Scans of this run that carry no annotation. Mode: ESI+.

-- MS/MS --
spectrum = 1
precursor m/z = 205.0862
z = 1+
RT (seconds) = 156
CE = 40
Ion m/z;I
58.0658;100.0
108.0810;3.0
145.9667;2.5
146.0599;3.0
159.0804;2.5
177.9566;3.2
190.9977;4.4
191.9725;3.3

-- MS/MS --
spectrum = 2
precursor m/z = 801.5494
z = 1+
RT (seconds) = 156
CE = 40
Ion m/z;I
76.0062;25.9
80.8835;27.2
107.0787;22.7
114.9277;23.5
300.9699;94.6
538.4830;30.9
709.1810;27.0
801.5450;100.0

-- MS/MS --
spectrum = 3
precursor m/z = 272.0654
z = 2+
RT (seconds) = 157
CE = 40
Ion m/z;I
55.9351;42.2
158.0126;55.6
176.0229;100.0
182.0335;60.9
191.0392;82.1
194.0347;35.1
202.9122;54.7
203.8837;47.9
216.8918;44.7
217.2334;63.3
243.9903;58.7
257.8770;38.2
258.9023;44.7
272.0636;86.9

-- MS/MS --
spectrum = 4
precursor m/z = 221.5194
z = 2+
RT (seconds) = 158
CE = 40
Ion m/z;I
55.9353;3.6
58.0658;100.0
72.9378;3.3
74.0606;5.1
90.9482;4.8
104.1074;10.6
130.0652;6.7
132.0443;3.0
148.0758;8.0
157.0761;3.0
158.0604;10.1
160.0757;6.2
175.0867;18.0
175.9769;3.3

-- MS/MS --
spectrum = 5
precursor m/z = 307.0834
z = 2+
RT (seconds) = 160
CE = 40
Ion m/z;I
76.0222;19.0
76.0399;16.0
84.0449;100.0
130.0500;88.4
131.0451;10.1
162.0221;15.9
177.0331;19.8
179.0486;25.5
217.3588;10.9
231.0434;25.8
235.0210;13.1
243.0420;9.6
275.5665;11.1
355.0740;22.6

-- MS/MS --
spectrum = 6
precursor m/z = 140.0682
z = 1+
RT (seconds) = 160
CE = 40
Ion m/z;I
62.3451;56.8
62.7670;43.1
105.2200;45.4
112.3094;52.7
125.0237;100.0
130.9820;62.5

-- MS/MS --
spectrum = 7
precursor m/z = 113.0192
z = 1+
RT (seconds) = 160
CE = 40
Ion m/z;I
70.6486;98.6
99.0036;100.0

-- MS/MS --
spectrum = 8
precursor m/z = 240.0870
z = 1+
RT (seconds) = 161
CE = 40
Ion m/z;I
53.9398;14.7
55.9351;22.7
58.0659;92.6
84.0814;52.1
123.0675;16.5
128.1071;43.3
150.0550;34.9
181.0495;26.4
181.9169;40.5
194.0811;36.7
196.0975;48.7
199.9273;17.3
212.0405;16.2
240.0860;100.0

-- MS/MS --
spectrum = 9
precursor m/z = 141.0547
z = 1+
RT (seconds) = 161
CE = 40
Ion m/z;I
80.9456;56.1
95.0475;39.4
98.0320;40.6
115.0853;39.1
116.9662;66.9
130.9820;100.0

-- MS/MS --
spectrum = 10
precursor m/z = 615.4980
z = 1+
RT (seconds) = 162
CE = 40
Ion m/z;I
52.0407;8.5
74.0781;8.9
120.9603;8.8
300.9334;19.3
300.9745;62.2
452.8410;10.7
615.4977;100.0

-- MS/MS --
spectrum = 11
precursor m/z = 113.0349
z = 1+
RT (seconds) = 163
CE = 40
Ion m/z;I
62.0151;45.7
74.0541;44.6
99.0041;100.0

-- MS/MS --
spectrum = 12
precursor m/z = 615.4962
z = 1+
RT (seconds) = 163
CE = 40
Ion m/z;I
216.0297;100.0
300.9717;20.6
615.4911;92.9

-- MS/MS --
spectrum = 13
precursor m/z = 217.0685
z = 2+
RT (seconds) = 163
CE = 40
Ion m/z;I
114.9840;22.8
116.0707;30.0
130.9790;29.9
138.9948;24.9
158.9742;100.0
170.9139;23.0
176.9845;47.9
177.9566;30.5
183.9126;56.3
188.9254;27.6
199.9446;19.5
201.9234;25.8
202.9634;44.4
217.0683;20.9

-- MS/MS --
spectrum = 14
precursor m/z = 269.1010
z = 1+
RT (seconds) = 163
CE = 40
Ion m/z;I
110.0717;2.1
136.0618;100.0
137.0665;78.5

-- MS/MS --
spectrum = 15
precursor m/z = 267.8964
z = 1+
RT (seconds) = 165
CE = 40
Ion m/z;I
136.0614;100.0

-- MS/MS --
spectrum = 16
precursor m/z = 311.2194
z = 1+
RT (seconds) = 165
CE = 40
Ion m/z;I
59.9951;3.6
121.0650;4.9
126.8765;3.9
212.8794;3.8
300.9725;12.0
311.2191;100.0

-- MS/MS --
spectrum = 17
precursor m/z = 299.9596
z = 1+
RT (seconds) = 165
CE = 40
Ion m/z;I
55.9351;58.2
57.0707;100.0
69.0702;36.3
70.0655;50.6
71.0861;46.6
95.0857;38.7
97.9917;30.4
124.0768;33.3
142.0870;40.5
183.9128;70.5
199.2226;31.2
201.9236;37.9
203.9381;46.3
230.0584;36.0

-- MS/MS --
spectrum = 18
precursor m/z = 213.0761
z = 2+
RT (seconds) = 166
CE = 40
Ion m/z;I
55.9351;36.3
109.0653;15.1
130.9814;12.8
139.0386;13.1
154.0623;85.1
172.9924;12.7
181.0494;100.0
183.9121;48.6
198.9849;10.4
201.9221;28.1
203.9375;18.0
213.0745;17.7
220.1606;15.7
231.9338;10.9

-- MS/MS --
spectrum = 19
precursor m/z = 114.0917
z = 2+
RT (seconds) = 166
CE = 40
Ion m/z;I
62.3877;18.0
64.5312;12.0
76.5572;11.7
84.0274;13.6
91.1367;13.5
110.8109;14.4
114.0915;16.7
215.6593;46.5
215.6850;100.0

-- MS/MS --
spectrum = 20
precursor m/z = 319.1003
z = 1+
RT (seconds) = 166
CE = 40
Ion m/z;I
55.9353;5.1
56.9659;5.3
72.9376;5.4
84.0953;4.6
86.0974;7.4
157.0490;8.0
218.8689;9.5
220.0606;5.1
221.0199;7.8
236.8777;5.3
300.9734;11.2
319.0990;100.0

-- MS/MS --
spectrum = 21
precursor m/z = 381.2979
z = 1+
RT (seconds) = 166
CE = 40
Ion m/z;I
62.9395;20.9
300.9633;58.7
381.2974;100.0

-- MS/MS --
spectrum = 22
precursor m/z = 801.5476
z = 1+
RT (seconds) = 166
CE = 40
Ion m/z;I
57.9976;23.7
168.1229;29.2
300.9153;31.1
300.9746;71.3
801.5444;100.0

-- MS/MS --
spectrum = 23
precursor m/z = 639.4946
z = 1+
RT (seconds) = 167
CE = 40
Ion m/z;I
110.9044;11.6
149.0299;10.3
199.0900;11.5
215.2197;99.2
215.2460;26.8
300.9753;28.6
331.3571;11.3
333.6832;10.5
341.7436;11.0
639.4936;100.0

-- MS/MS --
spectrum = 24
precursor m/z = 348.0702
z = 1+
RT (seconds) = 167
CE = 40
Ion m/z;I
65.9057;4.4
129.8758;4.2
136.0617;100.0
215.8997;35.8
300.9463;8.7
300.9859;8.3
312.0232;4.4
334.6740;4.1
348.0687;9.8

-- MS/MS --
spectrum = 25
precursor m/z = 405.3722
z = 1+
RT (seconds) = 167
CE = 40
Ion m/z;I
57.0706;32.4
59.9269;11.6
102.0875;10.8
152.0455;12.0
192.2225;10.4
229.9133;11.3
239.7905;10.7
257.0318;13.6
300.9654;23.2
405.3734;100.0

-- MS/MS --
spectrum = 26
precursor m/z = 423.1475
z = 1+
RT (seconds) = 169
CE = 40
Ion m/z;I
268.1930;5.4
300.9531;25.4
341.6821;4.7
380.6825;4.8
423.1472;100.0

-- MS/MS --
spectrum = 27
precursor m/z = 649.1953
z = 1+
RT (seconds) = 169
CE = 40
Ion m/z;I
56.9310;6.8
131.0008;7.1
214.8929;100.0
253.2623;8.8
300.9569;28.4
554.7783;8.8
649.1941;29.9

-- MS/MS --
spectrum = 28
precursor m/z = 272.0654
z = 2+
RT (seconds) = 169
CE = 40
Ion m/z;I
158.0123;44.4
176.0229;100.0
182.0337;41.0
191.0383;84.6
194.0345;33.5
200.0233;26.1
200.0449;30.2
202.9121;28.6
203.8829;36.0
216.2441;72.2
216.8911;40.0
243.9901;52.8
258.9010;38.4
272.0651;79.7

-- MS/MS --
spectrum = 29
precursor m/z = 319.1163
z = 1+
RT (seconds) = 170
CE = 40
Ion m/z;I
55.9352;12.9
72.9376;19.5
86.0968;13.2
157.0480;22.4
185.0448;11.8
191.0493;20.1
208.8832;19.3
217.0104;100.0
221.0193;54.5
226.0419;13.5
226.8963;13.6
275.1248;17.0
300.9619;28.6

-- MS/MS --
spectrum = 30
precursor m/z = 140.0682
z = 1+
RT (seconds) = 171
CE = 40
Ion m/z;I
71.0084;80.5
125.0230;100.0
131.0667;74.0

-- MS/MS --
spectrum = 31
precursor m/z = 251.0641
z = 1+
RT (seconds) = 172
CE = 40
Ion m/z;I
72.9376;3.0
84.9599;2.5
117.0547;3.8
135.0165;2.6
136.0616;100.0
192.0643;4.0
206.9807;2.4
208.8834;6.8
217.1024;2.5
217.1104;2.4
220.8833;2.5
236.8784;2.7
237.9086;2.2
251.0646;2.5

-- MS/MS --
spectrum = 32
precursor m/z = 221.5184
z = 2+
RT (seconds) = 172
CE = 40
Ion m/z;I
58.0659;100.0
72.9377;4.3
74.0607;5.3
90.9483;3.9
104.1074;9.7
130.0652;11.4
132.0445;9.1
148.0759;6.9
157.0760;7.3
158.0602;22.6
160.0759;5.7
175.0868;39.3
176.0900;4.3
216.4335;4.5

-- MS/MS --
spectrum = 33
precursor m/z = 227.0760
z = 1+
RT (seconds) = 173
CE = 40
Ion m/z;I
55.9351;30.8
84.0812;31.3
130.9818;10.0
144.9978;16.7
168.9254;7.1
183.9122;100.0
185.0280;9.3
196.9206;7.3
201.9227;47.2
203.9391;11.1
209.9283;9.3
213.9228;13.9
215.9226;18.0
219.9329;13.5

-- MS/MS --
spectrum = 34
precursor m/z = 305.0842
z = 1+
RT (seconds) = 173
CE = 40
Ion m/z;I
55.9351;31.0
72.9379;29.5
127.0390;93.7
158.0815;29.7
173.0436;27.2
174.0389;48.2
179.0339;32.7
180.8444;23.3
215.8744;30.1
215.9185;70.7
218.8683;91.1
246.9027;22.8
300.9581;39.5
305.0812;100.0

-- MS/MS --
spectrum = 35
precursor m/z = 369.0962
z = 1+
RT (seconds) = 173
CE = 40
Ion m/z;I
182.9960;23.1
191.9956;21.7
193.0037;13.2
194.9967;12.0
215.9927;100.0
221.0201;31.1
223.0594;13.2
262.0451;16.3
270.9995;25.1
293.1171;10.2
300.9536;26.8
300.9893;10.9
308.0784;18.8
369.0938;91.0

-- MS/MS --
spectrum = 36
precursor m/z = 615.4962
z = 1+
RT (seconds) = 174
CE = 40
Ion m/z;I
52.0317;9.5
90.9320;9.3
216.1753;100.0
250.7338;10.4
300.9425;18.4
300.9785;21.5
567.8483;8.9
615.4972;75.4

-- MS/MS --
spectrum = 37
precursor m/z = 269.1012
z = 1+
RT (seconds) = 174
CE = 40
Ion m/z;I
110.0717;4.8
136.0618;100.0
137.0664;81.2
214.9336;5.1
214.9601;2.1
255.8813;2.2

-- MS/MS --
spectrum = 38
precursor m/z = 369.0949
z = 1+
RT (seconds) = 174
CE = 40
Ion m/z;I
136.0753;16.4
154.1747;14.4
170.1053;13.5
182.9957;26.2
191.9957;23.5
210.0055;16.8
221.0198;42.3
224.9923;14.6
262.0459;22.9
270.9983;58.9
300.2397;12.6
300.9776;23.6
325.1035;23.1
369.0924;100.0

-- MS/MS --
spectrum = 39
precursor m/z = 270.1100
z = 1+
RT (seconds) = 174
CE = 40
Ion m/z;I
55.9351;8.7
57.9355;8.8
72.0814;5.8
84.9602;5.2
113.8694;4.9
136.0619;100.0
137.0667;27.4
182.8894;4.9
183.9130;7.6
196.9217;4.7
217.7500;17.9
217.7746;10.4
255.8814;22.5
270.1093;20.5

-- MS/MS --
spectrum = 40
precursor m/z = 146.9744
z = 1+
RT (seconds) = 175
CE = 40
Ion m/z;I
90.9485;17.2
91.0546;25.3
103.0535;8.1
103.9401;10.0
119.0494;100.0

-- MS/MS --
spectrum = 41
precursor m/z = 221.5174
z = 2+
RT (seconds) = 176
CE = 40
Ion m/z;I
58.0659;100.0
74.0607;5.3
104.1074;10.2
105.9351;2.9
130.0653;13.3
132.0447;7.3
148.0756;7.4
157.0766;7.7
158.0601;22.7
160.0757;6.7
175.0868;39.9
175.9775;3.2
176.0902;3.3
217.6038;4.3

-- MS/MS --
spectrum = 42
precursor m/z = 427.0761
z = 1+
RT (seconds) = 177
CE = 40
Ion m/z;I
98.9755;28.1
104.0546;17.2
110.9757;18.1
136.0617;52.4
182.9971;15.9
201.0075;27.1
216.1594;53.2
216.1863;100.0
219.0171;21.2
261.0285;46.1
279.0378;24.2
300.9480;31.1
300.9799;21.8
321.0501;25.5

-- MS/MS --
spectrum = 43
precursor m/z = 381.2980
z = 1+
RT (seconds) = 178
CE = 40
Ion m/z;I
98.9752;16.9
141.8428;18.5
300.9577;100.0
381.2996;91.2

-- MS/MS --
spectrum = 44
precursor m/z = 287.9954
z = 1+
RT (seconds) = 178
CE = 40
Ion m/z;I
55.9352;100.0
72.9375;51.1
81.0876;41.1
116.0715;47.4
146.1651;45.4
216.2295;76.6
216.2655;83.4
261.8900;80.5
263.9035;67.6
272.9195;48.9
273.8893;50.6

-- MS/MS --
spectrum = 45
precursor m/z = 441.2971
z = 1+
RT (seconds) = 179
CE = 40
Ion m/z;I
60.0539;14.9
139.0369;17.1
214.0972;16.9
214.1375;49.9
214.1774;80.0
214.2204;17.5
266.8897;16.7
300.9440;14.8
300.9820;20.1
441.2950;100.0

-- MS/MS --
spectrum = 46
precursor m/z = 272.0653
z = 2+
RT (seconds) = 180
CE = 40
Ion m/z;I
85.0290;29.8
98.9756;29.7
182.0334;55.5
191.0386;81.6
200.0450;29.9
202.9118;27.1
203.8839;35.3
213.9222;36.8
216.8905;44.0
257.8759;28.8
258.9012;54.9
259.8732;31.2
272.0638;100.0
300.9489;71.6

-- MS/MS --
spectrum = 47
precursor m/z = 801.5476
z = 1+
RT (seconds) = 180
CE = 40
Ion m/z;I
97.8785;22.3
179.0720;26.8
300.9479;100.0
300.9896;49.5
447.3004;22.2
500.1613;25.6
521.3088;25.8
710.3199;48.3
801.5499;66.3

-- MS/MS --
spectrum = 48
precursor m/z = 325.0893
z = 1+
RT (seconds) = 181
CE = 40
Ion m/z;I
69.9995;22.2
71.1036;19.1
145.0498;21.2
223.0753;27.1
229.8041;20.3
300.9558;100.0
325.0879;94.4

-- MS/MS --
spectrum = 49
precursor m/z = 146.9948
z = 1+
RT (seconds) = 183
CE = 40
Ion m/z;I
62.3994;58.6
65.6404;52.4
74.9539;58.7
78.4667;50.4
90.9482;100.0
95.3092;40.9
98.3329;47.2
103.9401;50.1
119.6478;39.8

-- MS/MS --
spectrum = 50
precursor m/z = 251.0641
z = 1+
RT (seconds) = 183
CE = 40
Ion m/z;I
72.9378;3.1
88.0762;2.0
117.0548;3.1
135.0164;2.3
136.0618;100.0
162.0777;2.4
167.0862;2.6
190.8742;2.3
192.0641;2.8
208.8840;5.2
215.8992;6.3
236.8789;2.9
251.0643;3.1

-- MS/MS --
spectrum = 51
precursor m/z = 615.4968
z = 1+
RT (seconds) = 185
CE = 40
Ion m/z;I
193.0615;10.1
300.9723;26.1
325.7061;10.7
471.7952;11.0
592.6560;16.4
615.4912;100.0

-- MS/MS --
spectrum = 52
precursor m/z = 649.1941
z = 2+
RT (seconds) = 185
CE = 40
Ion m/z;I
126.0329;13.2
215.3846;100.0
215.4095;23.6
220.4079;11.3
274.4453;12.2
300.9800;24.2
504.8340;11.6
649.1960;85.3

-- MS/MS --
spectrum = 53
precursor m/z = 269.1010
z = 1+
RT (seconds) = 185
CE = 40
Ion m/z;I
110.0716;4.0
136.0618;100.0
137.0664;83.6
255.8810;2.3

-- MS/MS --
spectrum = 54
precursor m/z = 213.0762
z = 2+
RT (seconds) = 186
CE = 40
Ion m/z;I
55.9352;38.7
109.0648;13.3
139.0386;12.8
154.0625;76.0
168.9253;14.8
171.0132;12.2
172.9920;17.4
181.0496;100.0
183.9124;74.4
185.9284;16.8
201.9232;30.8
203.9387;21.4
213.0750;28.2
217.8239;14.7

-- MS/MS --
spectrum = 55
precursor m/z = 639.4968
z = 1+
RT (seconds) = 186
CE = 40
Ion m/z;I
76.8834;11.1
82.0162;9.8
90.9265;12.1
111.9410;9.7
159.9019;10.2
178.7918;13.6
239.0616;10.7
300.9551;38.5
314.7172;11.2
604.1734;12.1
639.4939;100.0

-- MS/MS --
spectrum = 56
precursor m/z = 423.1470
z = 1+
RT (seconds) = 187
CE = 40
Ion m/z;I
69.9508;4.7
128.8848;4.2
144.9279;4.5
156.8876;4.2
194.0345;4.9
208.8842;4.5
216.1802;9.8
216.2052;33.5
300.9737;9.0
423.1479;100.0

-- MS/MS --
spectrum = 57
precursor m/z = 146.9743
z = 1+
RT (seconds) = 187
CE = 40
Ion m/z;I
90.9476;100.0
92.1178;39.9
100.0944;53.9
124.0527;45.1
142.1501;44.8

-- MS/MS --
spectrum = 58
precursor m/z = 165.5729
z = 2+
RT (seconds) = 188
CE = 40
Ion m/z;I
56.9429;18.3
72.9377;21.8
74.9533;26.7
88.9688;24.5
90.9481;48.0
104.9636;100.0
105.9350;20.1
118.9428;23.9
122.9740;26.2
123.0793;12.4
132.9583;19.7
136.9532;12.9
150.9692;23.8
177.0482;12.2

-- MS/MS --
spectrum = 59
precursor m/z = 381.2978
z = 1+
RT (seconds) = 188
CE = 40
Ion m/z;I
102.9365;19.3
199.8558;19.9
300.9739;42.6
381.3006;100.0

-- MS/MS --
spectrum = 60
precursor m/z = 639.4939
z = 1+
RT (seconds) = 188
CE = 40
Ion m/z;I
107.0163;10.7
152.9122;12.2
182.0116;9.6
215.8401;100.0
300.9433;20.9
300.9807;21.3
340.3964;10.9
517.2027;9.2
596.5031;12.5
639.4905;70.7

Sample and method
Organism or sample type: Triticum aestivum
Instrument: Thermo Q Exactive HF-X Orbitrap
Extract: 80% methanol
Material: grain
Strain: Zhengmai 7698
Method: positive polarity, C18
Sample: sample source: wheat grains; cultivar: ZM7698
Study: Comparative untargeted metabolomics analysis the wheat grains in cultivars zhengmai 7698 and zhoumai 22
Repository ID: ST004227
